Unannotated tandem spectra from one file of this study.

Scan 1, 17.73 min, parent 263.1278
strong (>30%): 245.117 217.122 175.111 199.112 263.128 227.106 157.100 203.107
medium (5-30%): 171.118 246.123 142.078 189.103 189.128 143.066 143.085 185.094 201.127 119.084 147.081 129.067 161.060 218.127 156.086 145.102 105.068 131.054 131.084 200.116
